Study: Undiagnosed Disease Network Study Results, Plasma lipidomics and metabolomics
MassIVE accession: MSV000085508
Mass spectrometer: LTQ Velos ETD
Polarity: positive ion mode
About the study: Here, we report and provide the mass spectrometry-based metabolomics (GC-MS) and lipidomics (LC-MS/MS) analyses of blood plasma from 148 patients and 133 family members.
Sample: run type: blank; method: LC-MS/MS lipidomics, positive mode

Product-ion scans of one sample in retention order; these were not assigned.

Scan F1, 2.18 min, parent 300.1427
<peaks>
123.104=2;
130.957=3;
147.075=4;
158.950=2;
180.813=2;
212.122=9;
214.820=2;
220.992=2;
236.969=7;
240.110=4;
254.092=5;
255.186=13;
258.292=2;
263.853=2;
265.081=5;
282.091=45;
283.158=100
</peaks>

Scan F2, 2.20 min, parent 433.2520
<peaks>
127.100=10;
141.093=12;
273.097=7;
275.115=12;
288.998=7;
303.097=7;
313.127=13;
319.191=8;
320.965=16;
329.092=8;
335.015=8;
345.208=8;
361.054=7;
370.139=8;
373.137=19;
375.209=9;
387.249=18;
388.216=7;
389.111=10;
397.058=7;
415.169=100;
416.137=66
</peaks>

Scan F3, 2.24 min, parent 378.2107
<peaks>
95.111=11;
97.064=22;
99.083=37;
101.021=19;
112.981=24;
115.013=24;
123.028=31;
137.092=10;
139.051=14;
141.024=20;
142.148=9;
155.130=9;
157.047=16;
248.242=15;
290.319=9;
315.232=21;
332.177=9;
333.212=14;
337.292=9;
343.188=19;
360.272=100;
361.173=54
</peaks>

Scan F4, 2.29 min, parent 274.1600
<peaks>
92.021=3;
101.059=11;
109.064=5;
111.044=11;
111.080=20;
113.059=23;
120.139=3;
138.152=3;
143.880=3;
165.132=4;
169.122=12;
183.138=6;
188.057=3;
193.122=47;
196.112=7;
211.132=38;
221.117=33;
239.092=4;
239.127=100;
257.101=5;
257.138=40
</peaks>

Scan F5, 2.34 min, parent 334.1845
<peaks>
97.034=38;
99.042=22;
100.982=50;
108.977=26;
111.054=21;
113.037=33;
114.969=27;
123.033=17;
130.957=13;
148.975=25;
155.119=12;
156.963=15;
167.000=22;
169.065=31;
171.022=41;
187.031=12;
204.137=13;
271.144=13;
289.115=16;
299.173=18;
316.234=36;
317.131=100
</peaks>

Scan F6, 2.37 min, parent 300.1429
<peaks>
205.185=3;
212.032=3;
222.100=3;
237.164=5;
240.167=6;
242.137=3;
253.290=2;
254.162=8;
255.130=21;
258.165=3;
264.087=6;
265.258=3;
268.166=7;
282.098=32;
283.187=100
</peaks>

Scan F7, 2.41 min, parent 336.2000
<peaks>
95.066=8;
97.014=16;
100.961=11;
109.076=8;
111.087=8;
115.108=23;
123.035=26;
130.985=10;
138.032=8;
140.982=9;
155.145=9;
182.089=8;
189.206=7;
204.210=12;
269.179=8;
273.216=7;
276.156=14;
291.216=14;
300.248=10;
301.186=35;
318.176=100;
319.147=86
</peaks>

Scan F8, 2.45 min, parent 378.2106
<peaks>
95.072=14;
96.968=35;
99.060=43;
101.015=11;
111.020=30;
112.991=38;
115.068=16;
123.017=23;
124.875=13;
137.025=13;
141.089=19;
142.011=14;
155.055=11;
157.069=16;
169.105=10;
248.114=24;
315.235=10;
320.186=11;
333.183=15;
343.201=25;
360.219=100;
361.154=54
</peaks>

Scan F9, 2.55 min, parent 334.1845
<peaks>
97.065=29;
99.008=19;
100.938=35;
109.053=22;
110.950=17;
112.960=33;
115.025=26;
123.094=14;
130.970=11;
139.027=11;
141.059=13;
149.005=32;
154.994=10;
156.971=14;
166.940=18;
169.063=37;
170.998=45;
204.047=14;
274.098=11;
299.061=18;
316.124=29;
317.072=100
</peaks>

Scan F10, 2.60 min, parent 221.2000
<peaks>
107.082=6;
109.058=6;
113.043=4;
124.969=6;
134.956=3;
135.968=3;
137.055=5;
142.176=3;
145.060=2;
147.019=4;
149.084=7;
150.902=8;
161.056=22;
163.134=19;
165.065=8;
175.161=11;
177.031=10;
178.981=27;
193.125=13;
203.135=100
</peaks>

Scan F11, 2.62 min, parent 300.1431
<peaks>
95.078=2;
159.127=3;
169.088=3;
182.151=3;
205.069=5;
210.953=2;
215.168=2;
219.143=2;
237.172=5;
240.198=5;
241.019=7;
242.132=5;
245.746=3;
254.184=8;
255.223=6;
264.160=4;
265.204=4;
269.260=3;
273.258=2;
282.222=35;
283.178=100;
283.849=4
</peaks>

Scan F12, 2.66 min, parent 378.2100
<peaks>
95.127=11;
99.074=33;
101.097=13;
111.067=36;
113.051=22;
115.075=27;
123.026=17;
124.950=16;
141.056=23;
141.954=22;
155.074=12;
156.935=20;
219.127=17;
248.108=21;
292.963=22;
318.197=22;
320.914=22;
333.412=18;
342.359=13;
343.225=20;
360.267=100;
361.155=85
</peaks>

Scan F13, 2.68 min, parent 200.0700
<peaks>
139.068=20;
140.034=20;
142.052=3;
158.034=100;
158.937=6;
182.021=15
</peaks>

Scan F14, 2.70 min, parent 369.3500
<peaks>
135.044=40;
147.068=55;
149.048=33;
161.133=67;
175.168=33;
179.083=27;
189.131=29;
203.133=46;
215.248=37;
217.159=23;
219.183=23;
233.232=67;
243.199=100;
257.281=44;
259.274=44;
273.270=53;
281.244=33;
287.203=65;
295.078=25;
309.292=22;
313.336=22;
351.237=76
</peaks>

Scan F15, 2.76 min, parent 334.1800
<peaks>
97.076=35;
99.107=8;
101.067=32;
109.057=11;
111.023=19;
112.979=27;
114.978=18;
123.095=9;
125.110=9;
131.053=12;
141.045=13;
149.051=21;
156.981=13;
167.053=24;
168.974=24;
170.995=31;
229.098=9;
257.016=11;
274.263=11;
299.099=24;
316.280=31;
317.242=100
</peaks>

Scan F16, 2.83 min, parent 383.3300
<peaks>
122.985=9;
163.080=9;
199.067=6;
209.139=7;
235.151=7;
237.090=7;
239.177=6;
247.130=10;
251.141=9;
253.100=18;
267.092=10;
281.100=7;
295.126=32;
303.277=7;
309.112=13;
323.180=32;
325.141=11;
337.241=12;
347.296=9;
351.280=7;
365.219=100;
366.192=11
</peaks>

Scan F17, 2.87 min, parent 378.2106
<peaks>
97.101=19;
99.058=39;
101.056=19;
111.074=16;
113.040=26;
115.066=17;
122.983=41;
129.001=13;
131.037=11;
137.129=16;
139.041=15;
141.037=20;
157.077=27;
165.021=13;
248.080=27;
315.259=22;
318.278=17;
320.388=10;
342.291=11;
343.166=19;
360.211=100;
361.220=55
</peaks>

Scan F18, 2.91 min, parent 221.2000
<peaks>
109.048=4;
111.043=9;
119.114=3;
123.094=4;
125.090=5;
133.067=11;
135.138=6;
137.026=9;
149.063=3;
150.933=8;
159.105=12;
161.029=17;
163.184=18;
164.046=3;
165.111=2;
175.104=31;
177.144=6;
179.151=15;
185.073=3;
193.174=15;
203.024=100;
203.935=4
</peaks>

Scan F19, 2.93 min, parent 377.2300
<peaks>
123.032=7;
135.174=6;
138.140=6;
156.932=5;
165.132=6;
189.137=5;
191.208=9;
263.122=9;
267.264=8;
281.213=6;
289.230=14;
317.150=43;
319.198=14;
331.294=22;
332.243=5;
333.215=7;
335.313=6;
341.348=8;
342.301=15;
349.378=5;
359.207=100;
360.238=23
</peaks>

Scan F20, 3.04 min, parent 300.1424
<peaks>
155.037=3;
169.117=2;
199.055=3;
223.206=3;
225.212=3;
236.114=3;
237.077=6;
239.151=5;
240.274=10;
241.097=8;
252.240=3;
253.311=3;
254.247=12;
255.108=10;
264.153=5;
265.154=2;
272.231=2;
277.304=3;
282.254=39;
283.181=100;
291.697=3
</peaks>

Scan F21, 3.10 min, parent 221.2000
<peaks>
109.117=5;
111.014=5;
123.088=5;
125.086=4;
133.097=3;
136.961=4;
147.121=7;
149.164=2;
151.091=3;
159.143=2;
161.128=13;
161.918=5;
163.077=26;
163.993=4;
165.183=11;
175.095=28;
177.218=7;
179.121=16;
185.137=4;
193.113=11;
203.103=100;
204.099=12
</peaks>

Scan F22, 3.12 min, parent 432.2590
<peaks>
179.022=8;
275.129=7;
289.238=7;
295.223=7;
312.971=7;
320.866=24;
322.863=10;
335.016=9;
345.156=15;
370.268=12;
372.963=32;
373.999=10;
375.301=18;
387.198=10;
388.974=7;
389.966=7;
392.383=7;
397.160=14;
398.061=10;
401.346=9;
415.228=100;
416.212=87
</peaks>

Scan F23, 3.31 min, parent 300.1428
<peaks>
128.037=2;
153.190=2;
209.151=2;
223.086=6;
225.172=2;
226.185=2;
237.128=7;
240.126=11;
240.920=4;
242.015=7;
253.090=5;
254.136=7;
255.305=5;
257.271=2;
258.190=3;
259.095=8;
264.206=4;
265.211=7;
268.131=3;
272.175=2;
282.235=57;
283.204=100
</peaks>

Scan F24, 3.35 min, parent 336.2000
<peaks>
96.971=12;
99.070=10;
109.072=8;
115.105=21;
123.017=16;
125.021=8;
130.989=10;
138.041=7;
141.087=11;
153.133=13;
164.169=7;
169.152=12;
201.137=9;
222.175=10;
276.170=15;
277.103=13;
278.212=10;
285.166=7;
290.295=9;
301.182=44;
318.293=100;
319.160=96
</peaks>

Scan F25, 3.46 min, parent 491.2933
<peaks>
252.237=10;
327.128=9;
331.176=10;
361.183=15;
371.217=14;
379.156=11;
387.411=11;
403.316=15;
407.027=12;
408.989=11;
417.261=20;
429.095=11;
431.204=45;
432.148=16;
433.114=28;
446.836=27;
455.353=21;
456.277=22;
459.305=9;
472.413=18;
473.214=100;
474.165=53
</peaks>

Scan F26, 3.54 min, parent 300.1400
<peaks>
168.032=2;
172.819=3;
180.789=3;
218.987=2;
220.031=3;
221.981=3;
223.229=3;
225.170=2;
226.213=2;
229.171=2;
237.098=7;
240.183=7;
241.001=5;
242.058=3;
254.182=2;
255.120=4;
258.150=3;
264.151=3;
265.219=3;
268.164=3;
282.163=19;
283.074=100
</peaks>

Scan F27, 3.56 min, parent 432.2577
<peaks>
141.060=10;
274.761=11;
289.145=14;
320.907=12;
322.872=17;
335.131=11;
345.161=32;
347.997=8;
359.104=11;
370.204=11;
371.193=19;
373.007=33;
374.234=8;
375.115=29;
387.235=14;
388.200=10;
389.088=20;
397.365=28;
398.228=17;
414.412=14;
415.198=100;
416.219=92
</peaks>

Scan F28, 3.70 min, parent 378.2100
<peaks>
85.074=11;
93.105=11;
97.095=21;
98.972=32;
101.090=12;
113.017=13;
115.041=18;
123.046=17;
141.011=15;
157.013=25;
169.079=12;
171.036=14;
248.297=20;
275.165=10;
290.261=10;
315.266=14;
318.290=15;
333.196=17;
334.272=10;
343.047=42;
360.331=67;
361.211=100
</peaks>

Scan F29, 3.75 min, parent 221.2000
<peaks>
99.097=2;
109.123=15;
111.145=2;
125.002=6;
133.019=5;
137.082=3;
149.134=5;
151.051=5;
159.109=11;
161.009=14;
163.209=14;
165.107=5;
175.133=19;
177.126=10;
179.204=17;
185.086=4;
193.115=17;
203.075=100;
203.978=7
</peaks>

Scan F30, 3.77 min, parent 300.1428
<peaks>
95.114=3;
123.056=7;
135.128=2;
170.163=2;
179.206=4;
207.048=2;
212.110=5;
223.120=3;
225.220=2;
226.214=6;
240.136=6;
241.036=5;
245.123=4;
250.140=3;
252.154=3;
255.278=11;
258.099=6;
264.165=4;
272.282=4;
282.322=39;
283.191=100;
284.865=2
</peaks>

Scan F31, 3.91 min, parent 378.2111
<peaks>
96.986=27;
99.048=23;
110.998=14;
112.892=20;
115.027=22;
123.009=16;
124.961=16;
141.045=24;
142.081=11;
155.039=9;
157.002=33;
171.004=11;
248.054=14;
314.359=12;
315.174=15;
318.081=12;
320.274=19;
333.237=12;
337.055=12;
343.231=27;
360.198=100;
361.251=63
</peaks>

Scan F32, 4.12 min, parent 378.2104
<peaks>
95.071=14;
97.069=45;
99.072=47;
109.074=12;
111.026=33;
112.955=33;
115.035=36;
123.086=42;
137.062=13;
155.106=20;
157.006=24;
248.242=30;
278.323=11;
297.076=15;
315.287=24;
318.138=60;
319.138=15;
333.267=12;
342.232=13;
343.192=30;
360.224=100;
361.266=71
</peaks>

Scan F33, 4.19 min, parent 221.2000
<peaks>
109.056=6;
113.047=6;
121.105=3;
123.054=8;
125.122=2;
137.099=4;
161.074=21;
163.043=19;
165.115=11;
175.155=24;
177.113=7;
179.194=22;
185.086=2;
189.136=2;
193.158=9;
198.088=2;
203.110=100;
204.201=10;
206.101=3
</peaks>

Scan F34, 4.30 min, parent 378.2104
<peaks>
97.064=94;
99.044=100;
101.060=71;
111.080=49;
113.059=62;
115.074=53;
115.972=27;
123.080=57;
125.046=27;
131.071=35;
196.039=31;
235.240=30;
338.005=30;
360.178=34;
360.220=42
</peaks>

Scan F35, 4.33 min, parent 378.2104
<peaks>
95.107=13;
97.100=28;
99.074=19;
101.071=18;
111.075=19;
113.053=25;
115.048=24;
123.054=21;
139.092=16;
141.051=16;
157.044=23;
191.135=13;
231.126=12;
248.205=32;
290.317=19;
315.111=14;
320.145=23;
333.164=16;
343.145=23;
348.113=18;
360.167=100;
361.120=61
</peaks>

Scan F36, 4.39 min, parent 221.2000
<peaks>
95.125=2;
111.076=4;
113.050=4;
121.044=3;
123.104=7;
124.840=13;
132.948=5;
135.883=2;
137.009=4;
145.088=3;
146.992=5;
151.085=6;
161.032=8;
163.093=19;
165.118=6;
173.140=2;
175.042=25;
179.155=9;
185.109=2;
193.202=17;
203.090=100
</peaks>

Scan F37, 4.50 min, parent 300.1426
<peaks>
123.005=3;
155.170=3;
170.138=3;
237.126=4;
239.037=3;
241.059=2;
242.144=2;
254.194=4;
255.172=8;
259.057=3;
264.142=5;
265.097=8;
282.180=39;
283.125=100
</peaks>

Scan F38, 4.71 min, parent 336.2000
<peaks>
99.070=10;
101.076=15;
110.975=7;
113.136=9;
115.068=21;
123.085=29;
139.080=8;
141.057=15;
157.026=9;
164.149=8;
171.155=7;
251.216=17;
261.060=10;
276.182=8;
277.135=15;
278.246=10;
285.074=8;
293.226=7;
300.315=8;
301.193=34;
318.241=100;
319.175=97
</peaks>

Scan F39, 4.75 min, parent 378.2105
<peaks>
97.041=28;
99.043=33;
101.100=13;
111.109=25;
113.106=29;
115.080=40;
123.111=28;
125.048=10;
137.144=16;
142.127=15;
155.129=11;
157.032=28;
248.204=31;
290.292=11;
315.160=16;
318.204=29;
333.227=16;
336.233=11;
342.225=15;
343.229=30;
360.277=100;
361.258=40
</peaks>

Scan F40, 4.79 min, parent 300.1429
<peaks>
95.081=3;
112.065=3;
123.079=4;
129.102=5;
144.137=2;
156.121=3;
199.134=4;
212.150=3;
225.199=3;
226.150=7;
237.250=3;
239.264=2;
240.128=6;
241.227=2;
242.175=3;
255.135=14;
256.150=3;
264.189=4;
265.154=9;
270.091=2;
282.245=34;
283.146=100
</peaks>

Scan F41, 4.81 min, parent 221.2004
<peaks>
109.062=2;
111.127=4;
113.152=5;
121.096=4;
123.055=4;
125.103=2;
133.068=4;
136.142=3;
137.168=4;
139.183=4;
143.169=2;
151.018=3;
161.190=13;
163.083=28;
175.096=22;
179.170=11;
193.158=18;
203.143=100
</peaks>

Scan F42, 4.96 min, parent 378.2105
<peaks>
97.070=26;
98.981=56;
101.055=14;
111.025=19;
113.062=23;
115.104=42;
123.094=21;
125.159=12;
139.067=14;
141.066=21;
157.074=19;
195.028=13;
248.226=44;
292.997=12;
315.211=14;
318.119=14;
337.151=22;
342.318=22;
343.214=44;
359.705=16;
360.351=100;
361.294=66
</peaks>

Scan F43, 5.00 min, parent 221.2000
<peaks>
109.051=8;
111.051=5;
119.056=4;
121.010=3;
125.055=11;
135.105=5;
137.031=6;
147.186=4;
149.121=4;
159.125=6;
161.182=20;
161.984=2;
163.069=21;
165.034=21;
175.160=27;
175.908=3;
177.072=10;
179.233=12;
189.147=6;
193.111=9;
203.191=100;
204.024=4
</peaks>

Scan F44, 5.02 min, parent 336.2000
<peaks>
97.097=13;
98.901=13;
115.048=18;
123.028=21;
130.979=9;
141.066=7;
155.083=11;
164.108=13;
168.982=9;
251.187=11;
261.052=8;
262.118=8;
276.054=13;
277.051=11;
278.213=12;
285.198=9;
292.305=9;
293.096=7;
300.097=7;
301.125=27;
318.135=100;
319.103=70
</peaks>

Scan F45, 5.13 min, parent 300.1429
<peaks>
165.182=2;
211.078=2;
240.119=9;
240.968=7;
249.285=3;
254.310=3;
255.143=12;
265.131=3;
282.153=28;
283.256=100;
284.223=4
</peaks>

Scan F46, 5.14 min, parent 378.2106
<peaks>
95.085=27;
97.064=89;
99.043=100;
113.060=41;
115.075=50;
123.079=38;
125.059=37;
131.069=46;
141.090=53;
188.851=26;
337.116=29;
360.198=26;
360.285=41;
373.758=30
</peaks>

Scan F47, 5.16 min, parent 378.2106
<peaks>
94.976=11;
96.865=29;
99.047=20;
101.034=11;
110.915=13;
113.025=29;
115.014=20;
122.995=29;
137.038=11;
140.986=14;
155.067=11;
157.034=13;
248.070=30;
251.198=11;
315.109=20;
318.110=30;
320.089=9;
337.088=12;
343.149=20;
355.175=12;
360.165=100;
361.156=51
</peaks>

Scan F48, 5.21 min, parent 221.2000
<peaks>
109.009=5;
111.074=6;
113.079=9;
121.065=3;
123.075=6;
125.063=5;
133.120=4;
136.145=4;
147.005=4;
149.107=5;
151.151=4;
161.095=15;
163.063=21;
164.999=6;
176.051=2;
177.114=10;
179.148=13;
180.163=4;
193.204=9;
203.170=100;
204.168=5
</peaks>

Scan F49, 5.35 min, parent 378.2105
<peaks>
91.875=30;
95.085=39;
97.064=100;
99.043=100;
101.059=70;
104.103=28;
108.857=33;
109.065=46;
111.079=37;
115.075=64;
123.080=73;
141.091=57;
180.934=31;
222.149=33;
360.199=38;
360.283=54;
375.980=32
</peaks>

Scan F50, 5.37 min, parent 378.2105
<peaks>
97.022=23;
99.001=44;
101.056=30;
111.058=30;
113.048=29;
115.041=42;
123.046=30;
131.054=12;
141.032=16;
156.993=25;
248.094=32;
275.117=17;
297.017=11;
315.152=26;
318.142=40;
320.225=19;
336.330=16;
337.227=12;
342.333=11;
343.252=22;
360.314=100;
361.174=72
</peaks>

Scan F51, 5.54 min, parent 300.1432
<peaks>
123.139=3;
138.105=2;
150.023=3;
155.001=2;
167.171=3;
181.118=2;
222.091=2;
226.288=2;
227.097=5;
237.217=3;
241.263=3;
242.221=3;
254.171=9;
255.136=9;
256.112=3;
264.261=2;
265.256=4;
268.304=5;
282.336=44;
283.204=100;
284.074=3
</peaks>

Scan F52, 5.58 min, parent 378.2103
<peaks>
85.046=12;
95.117=9;
97.068=17;
99.063=32;
111.067=14;
113.024=27;
115.047=36;
123.008=23;
137.078=20;
141.127=24;
157.029=23;
248.220=23;
290.145=8;
315.277=14;
318.207=13;
320.200=13;
333.336=15;
336.798=17;
342.299=12;
343.278=16;
360.302=100;
361.297=43
</peaks>

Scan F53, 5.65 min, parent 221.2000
<peaks>
109.104=4;
110.977=3;
113.094=7;
119.011=3;
123.020=7;
124.971=8;
135.070=4;
136.041=5;
137.048=5;
147.109=6;
151.000=6;
159.139=3;
161.064=14;
163.191=13;
164.163=4;
165.061=8;
175.104=30;
179.021=20;
179.979=3;
193.063=9;
203.138=100;
204.134=6
</peaks>

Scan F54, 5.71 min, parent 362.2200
<peaks>
95.094=5;
97.033=10;
99.063=16;
101.078=8;
111.137=5;
112.972=12;
115.037=4;
123.125=14;
130.955=5;
139.115=7;
141.010=4;
157.074=11;
232.208=6;
260.233=4;
285.283=9;
302.043=11;
303.108=4;
317.227=6;
326.299=4;
327.246=21;
343.662=13;
345.193=100
</peaks>

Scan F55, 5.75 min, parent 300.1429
<peaks>
123.084=3;
155.143=4;
163.182=3;
169.127=3;
200.059=3;
212.028=3;
215.048=3;
237.217=3;
238.198=3;
240.140=9;
241.030=7;
254.174=10;
255.215=5;
257.321=6;
258.075=5;
259.185=3;
260.064=3;
264.183=4;
270.175=3;
281.061=4;
282.188=34;
283.119=100
</peaks>

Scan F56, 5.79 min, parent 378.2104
<peaks>
97.002=22;
99.034=22;
101.064=20;
111.050=12;
113.067=24;
114.987=22;
123.047=14;
127.050=9;
137.115=9;
141.073=14;
156.998=13;
248.124=23;
297.147=12;
315.232=10;
318.102=15;
320.329=10;
337.252=11;
342.350=13;
343.229=12;
347.134=9;
360.227=100;
361.129=55
</peaks>

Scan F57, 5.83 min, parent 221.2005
<peaks>
111.072=9;
113.146=8;
123.130=7;
125.109=10;
131.054=8;
133.171=3;
135.101=8;
146.995=6;
149.115=8;
151.169=8;
161.100=37;
162.034=6;
163.154=25;
164.209=4;
165.132=11;
175.102=32;
177.164=11;
179.226=31;
180.010=4;
185.193=6;
193.246=11;
203.175=100
</peaks>

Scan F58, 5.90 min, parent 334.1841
<peaks>
96.993=54;
99.109=27;
101.084=48;
108.987=36;
111.023=12;
113.070=36;
115.089=32;
123.053=26;
125.050=11;
131.038=13;
139.116=12;
141.033=12;
149.020=34;
155.098=15;
156.987=30;
167.081=31;
169.019=36;
170.985=45;
257.257=18;
298.954=22;
316.334=51;
317.166=100
</peaks>

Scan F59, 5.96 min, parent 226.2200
<peaks>
109.150=3;
122.030=12;
122.909=5;
126.102=2;
136.123=3;
138.100=7;
141.166=33;
154.156=6;
162.191=4;
166.124=66;
167.160=100;
168.148=3;
169.208=9;
181.191=3;
183.004=7;
184.165=8;
185.005=2;
208.151=57;
210.959=3
</peaks>

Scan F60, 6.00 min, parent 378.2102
<peaks>
97.093=12;
99.087=14;
101.114=9;
111.057=16;
113.031=14;
115.030=21;
123.027=12;
141.130=18;
157.076=13;
171.111=10;
265.270=8;
304.197=7;
311.276=6;
315.200=13;
316.281=9;
318.201=22;
319.136=10;
333.713=6;
337.255=8;
348.219=10;
360.238=100;
361.230=46
</peaks>
